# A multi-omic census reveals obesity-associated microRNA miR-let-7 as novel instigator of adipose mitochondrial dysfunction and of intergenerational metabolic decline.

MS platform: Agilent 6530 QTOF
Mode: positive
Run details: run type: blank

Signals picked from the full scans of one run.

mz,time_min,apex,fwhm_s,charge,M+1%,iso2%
195.175,5.09,1.7e3,2,-,-,-
607.213,5.09,1.6e3,6,-,-,-
697.247,5.09,8.8e2,2,-,-,-
943.282,5.09,3.1e3,2,-,-,-
81.070,5.09,1.4e3,3,-,-,-
561.083,5.09,1.3e3,3,-,-,-
101.077,5.09,1.3e3,3,-,-,-
95.086,5.09,8.8e2,2,-,-,-
499.110,5.10,3.8e3,4,-,-,-
595.238,5.10,1.0e3,8,-,-,-
500.107,5.10,1.0e3,4,-,-,-
747.294,5.10,3.7e3,1,-,-,-
675.215,5.10,2.1e3,1,-,-,-
719.240,5.10,1.8e3,2,-,-,-
631.190,5.10,1.6e3,1,-,-,-
673.222,5.10,1.4e3,2,-,-,-
110.009,5.10,1.2e3,2,-,-,-
585.228,5.10,9.0e2,5,-,-,-
602.259,5.11,1.4e3,5,-,-,-
419.316,5.11,8.2e2,3,-,-,-
981.303,5.11,2.2e3,1,-,-,-
959.311,5.11,1.5e3,2,1,63,-
975.285,5.12,2.9e3,2,1,44,-
475.167,5.12,2.7e3,2,-,-,-
470.215,5.12,2.6e3,2,1,20,-
1042.294,5.12,9.3e2,2,-,-,-
268.568,5.12,9.2e2,3,-,-,-
495.180,5.12,3.7e3,2,2,58,-
165.090,5.12,3.2e3,2,-,-,-
535.123,5.12,2.5e3,3,-,-,-
989.352,5.12,1.6e3,2,-,-,-
1018.318,5.12,1.6e3,2,-,-,-
301.106,5.12,1.5e3,5,-,-,-
425.213,5.12,1.5e3,2,-,-,-
186.221,5.12,9.7e2,2,-,-,-
554.156,5.12,9.5e2,3,-,-,-
578.123,5.13,3.3e3,3,1,37,-
596.256,5.13,1.8e3,3,1,33,-
1017.311,5.13,1.4e3,2,-,-,-
988.361,5.13,1.3e3,2,-,-,-
